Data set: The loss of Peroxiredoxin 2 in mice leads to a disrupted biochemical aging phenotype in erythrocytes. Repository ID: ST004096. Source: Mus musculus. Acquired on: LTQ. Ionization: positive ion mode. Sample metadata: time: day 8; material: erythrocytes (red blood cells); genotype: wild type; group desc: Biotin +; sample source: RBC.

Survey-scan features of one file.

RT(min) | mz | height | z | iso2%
2.74 | 387.1 | 2.9e4 | - | -
2.74 | 479.8 | 2.4e4 | - | -
2.74 | 351.0 | 2.2e4 | - | -
2.74 | 272.0 | 1.9e4 | - | -
2.74 | 388.0 | 1.7e4 | - | -
2.74 | 380.9 | 1.6e4 | - | -
2.74 | 287.0 | 1.5e4 | - | -
2.74 | 498.8 | 1.3e4 | - | -
2.74 | 596.6 | 1.3e4 | - | -
2.74 | 296.9 | 1.3e4 | - | -
2.74 | 361.8 | 1.2e4 | - | -
2.74 | 513.8 | 1.2e4 | - | -
2.74 | 482.8 | 1.1e4 | - | -
2.74 | 110.3 | 8.9e3 | - | -
2.75 | 415.3 | 2.9e4 | 1 | -
2.75 | 347.9 | 2.0e4 | - | -
2.75 | 305.2 | 1.8e4 | - | -
2.75 | 375.3 | 1.7e4 | - | -
2.75 | 267.2 | 1.6e4 | - | -
2.75 | 315.8 | 1.5e4 | - | -
2.75 | 312.1 | 1.2e4 | - | -
2.75 | 372.6 | 1.1e4 | - | -
2.75 | 338.9 | 9.2e3 | - | -
2.76 | 330.9 | 3.5e4 | - | -
2.76 | 497.9 | 2.1e4 | - | -
2.76 | 499.8 | 1.3e4 | 1 | -
2.76 | 409.0 | 1.1e4 | - | -
2.76 | 371.3 | 1.1e4 | - | -
2.76 | 487.2 | 9.5e3 | - | -
2.77 | 309.1 | 1.2e4 | - | -
2.77 | 333.1 | 9.4e3 | - | -
2.78 | 299.2 | 1.7e4 | - | -
2.78 | 328.0 | 1.7e4 | - | -
2.79 | 430.2 | 5.9e4 | 1 | -
2.79 | 329.1 | 1.4e4 | - | -
2.79 | 227.1 | 1.3e4 | - | -
2.79 | 257.1 | 1.2e4 | - | -
2.80 | 252.1 | 1.3e4 | - | -
2.80 | 458.8 | 1.1e4 | - | -
2.81 | 270.1 | 2.4e4 | - | -
2.81 | 560.2 | 2.1e4 | 1 | 19
2.82 | 340.2 | 5.1e4 | - | -
2.82 | 339.2 | 2.8e4 | - | -
2.82 | 341.2 | 2.3e4 | 1 | -
2.82 | 285.1 | 8.9e3 | - | -
2.83 | 223.0 | 3.7e4 | - | -
2.83 | 134.2 | 1.9e4 | - | -
2.83 | 500.0 | 1.7e4 | - | -
2.83 | 318.1 | 1.6e4 | - | -
2.83 | 258.0 | 1.1e4 | - | -
2.84 | 121.1 | 4.2e4 | - | -
2.84 | 394.4 | 3.3e4 | - | -
2.85 | 388.2 | 7.8e4 | 1 | -
2.85 | 410.8 | 2.3e4 | - | -
2.85 | 458.9 | 1.5e4 | 1 | -
2.85 | 101.2 | 1.5e4 | - | -
2.85 | 125.1 | 1.4e4 | - | -
2.85 | 393.1 | 9.8e3 | - | -
2.85 | 402.2 | 7.4e4 | 1 | -
2.85 | 412.1 | 1.3e4 | - | -
2.86 | 230.0 | 1.5e4 | - | -
2.87 | 213.0 | 2.2e4 | - | -
2.87 | 416.2 | 1.3e4 | - | -
2.88 | 408.8 | 9.7e3 | - | -
2.88 | 312.1 | 1.3e4 | - | -
2.89 | 380.5 | 9.3e3 | - | -
2.89 | 333.1 | 9.0e3 | - | -
2.90 | 410.1 | 1.4e4 | - | -
2.90 | 283.2 | 9.5e3 | - | -
2.90 | 148.2 | 3.4e4 | - | -
2.90 | 162.1 | 2.8e4 | - | -
2.92 | 381.8 | 1.5e4 | - | -
2.92 | 348.1 | 1.4e4 | - | -
2.92 | 263.1 | 8.9e3 | - | -
2.93 | 364.9 | 3.8e4 | 1 | -
2.93 | 224.0 | 3.0e4 | - | -
2.93 | 347.2 | 1.8e4 | - | -
2.93 | 418.4 | 1.3e4 | - | -
2.93 | 409.2 | 1.1e4 | - | -
2.93 | 381.3 | 9.7e3 | - | -
2.93 | 415.3 | 2.8e4 | - | -
2.94 | 387.0 | 1.2e4 | - | -
2.95 | 394.4 | 5.0e4 | - | -
2.95 | 639.8 | 3.8e4 | 1 | 6
2.95 | 412.8 | 3.6e4 | - | -
2.95 | 638.8 | 2.2e4 | - | -
2.95 | 369.3 | 1.8e4 | - | -
2.95 | 351.9 | 1.3e4 | - | -
2.95 | 430.8 | 1.2e4 | - | -
2.95 | 343.6 | 1.1e4 | - | -
2.95 | 367.1 | 1.0e4 | - | -
2.95 | 268.0 | 5.6e4 | - | -
2.95 | 266.0 | 3.6e4 | - | -
2.95 | 637.5 | 3.4e4 | - | -
2.95 | 303.8 | 2.9e4 | - | -
2.95 | 372.2 | 2.2e4 | 1 | -
2.95 | 276.9 | 2.2e4 | - | -
2.95 | 374.9 | 2.0e4 | - | -
2.95 | 585.9 | 1.7e4 | - | -
2.95 | 305.9 | 1.6e4 | - | -
2.95 | 587.7 | 1.4e4 | 1 | -
2.95 | 389.6 | 1.2e4 | - | -
2.95 | 377.9 | 1.1e4 | - | -
2.95 | 811.9 | 1.1e4 | - | -
2.95 | 342.1 | 9.9e3 | - | -
2.95 | 416.2 | 9.6e3 | - | -
2.96 | 354.1 | 2.5e4 | - | -
2.96 | 413.6 | 2.0e4 | - | -
2.96 | 377.1 | 1.7e4 | - | -
2.96 | 430.0 | 1.2e4 | - | -
2.96 | 424.3 | 1.0e4 | - | -
2.97 | 260.0 | 1.8e4 | - | -
2.97 | 318.2 | 1.5e4 | - | -
2.97 | 412.3 | 1.1e4 | - | -
2.97 | 215.0 | 3.0e4 | - | -
2.97 | 122.2 | 1.5e4 | - | -
2.97 | 392.0 | 1.0e4 | - | -
2.98 | 216.1 | 3.0e4 | - | -
2.99 | 214.0 | 7.9e4 | - | -
2.99 | 432.2 | 6.6e4 | 1 | -
2.99 | 142.1 | 6.0e4 | - | -
2.99 | 219.1 | 3.4e4 | - | -
2.99 | 232.1 | 2.3e4 | - | -
2.99 | 278.0 | 1.3e4 | - | -
2.99 | 426.0 | 1.1e4 | - | -
2.99 | 290.0 | 9.7e3 | - | -
2.99 | 213.0 | 4.2e4 | - | -
2.99 | 143.1 | 2.8e4 | - | -
2.99 | 336.8 | 1.3e4 | - | -
2.99 | 441.2 | 1.0e4 | - | -
3.00 | 446.2 | 4.9e4 | 1 | -
3.01 | 410.5 | 1.7e4 | - | -
3.02 | 147.1 | 4.4e4 | - | -
3.02 | 280.1 | 2.6e4 | - | -
3.02 | 359.2 | 1.5e4 | - | -
3.02 | 300.0 | 1.1e4 | - | -
3.02 | 113.2 | 1.1e4 | - | -
3.02 | 281.1 | 9.5e3 | - | -
3.02 | 411.7 | 3.4e4 | - | -
3.04 | 394.4 | 4.4e4 | - | -
3.04 | 131.2 | 2.0e4 | - | -
3.04 | 298.1 | 1.0e4 | - | -
3.04 | 418.3 | 9.6e3 | - | -
3.05 | 233.2 | 2.2e4 | - | -
3.06 | 390.5 | 1.6e4 | - | -
3.07 | 121.1 | 3.7e4 | - | -
3.08 | 194.1 | 4.1e4 | - | -
3.08 | 412.4 | 9.4e3 | - | -
3.08 | 346.1 | 2.1e4 | - | -
3.09 | 347.2 | 1.4e4 | - | -
3.10 | 419.1 | 1.4e4 | - | -
3.10 | 416.1 | 2.3e4 | - | -
3.10 | 418.5 | 1.8e4 | - | -
3.10 | 296.0 | 1.3e4 | - | -
3.10 | 243.1 | 9.4e3 | - | -
3.11 | 129.1 | 4.3e4 | - | -
3.12 | 476.2 | 6.8e4 | 1 | 8
3.12 | 481.4 | 1.1e4 | 1 | -
3.12 | 412.3 | 1.5e4 | - | -
3.13 | 490.2 | 3.4e4 | 1 | 8
3.13 | 227.0 | 3.2e4 | - | -
3.13 | 341.0 | 9.1e3 | - | -
3.14 | 209.9 | 5.9e4 | - | -
3.14 | 409.0 | 1.3e4 | - | -
3.15 | 118.2 | 2.1e4 | - | -
3.15 | 101.2 | 1.6e4 | - | -
3.15 | 120.1 | 1.0e4 | - | -
3.17 | 448.8 | 2.7e4 | - | -
3.17 | 277.0 | 2.6e4 | - | -
3.17 | 262.1 | 2.4e4 | - | -
3.17 | 255.1 | 2.2e4 | - | -
3.17 | 360.2 | 2.2e4 | 1 | -
3.17 | 275.3 | 2.0e4 | - | -
3.17 | 248.1 | 1.9e4 | - | -
3.17 | 286.1 | 1.7e4 | - | -
3.17 | 384.7 | 1.3e4 | - | -
3.17 | 319.1 | 1.3e4 | - | -
3.17 | 327.1 | 1.2e4 | - | -
3.17 | 345.0 | 1.1e4 | - | -
3.17 | 362.1 | 9.4e3 | 1 | -
3.18 | 275.9 | 6.1e4 | - | -
3.18 | 359.2 | 2.7e4 | - | -
3.18 | 329.2 | 1.8e4 | - | -
3.18 | 348.1 | 1.7e4 | - | -
3.18 | 290.0 | 1.2e4 | - | -
3.18 | 627.6 | 1.1e4 | 1 | -
3.18 | 351.1 | 1.1e4 | - | -
3.19 | 156.1 | 2.3e4 | - | -
3.19 | 264.1 | 1.2e4 | - | -
3.19 | 138.2 | 3.7e4 | - | -
3.20 | 188.0 | 4.0e4 | - | -
3.20 | 250.1 | 1.3e4 | - | -
3.20 | 558.2 | 9.8e3 | 1 | -
3.21 | 189.0 | 3.5e4 | - | -
3.21 | 391.0 | 2.8e4 | - | -
3.21 | 410.1 | 1.5e4 | - | -
3.21 | 258.1 | 1.3e4 | - | -
3.21 | 425.6 | 9.3e3 | - | -
3.21 | 320.1 | 1.5e4 | - | -
3.22 | 172.2 | 6.2e4 | - | -
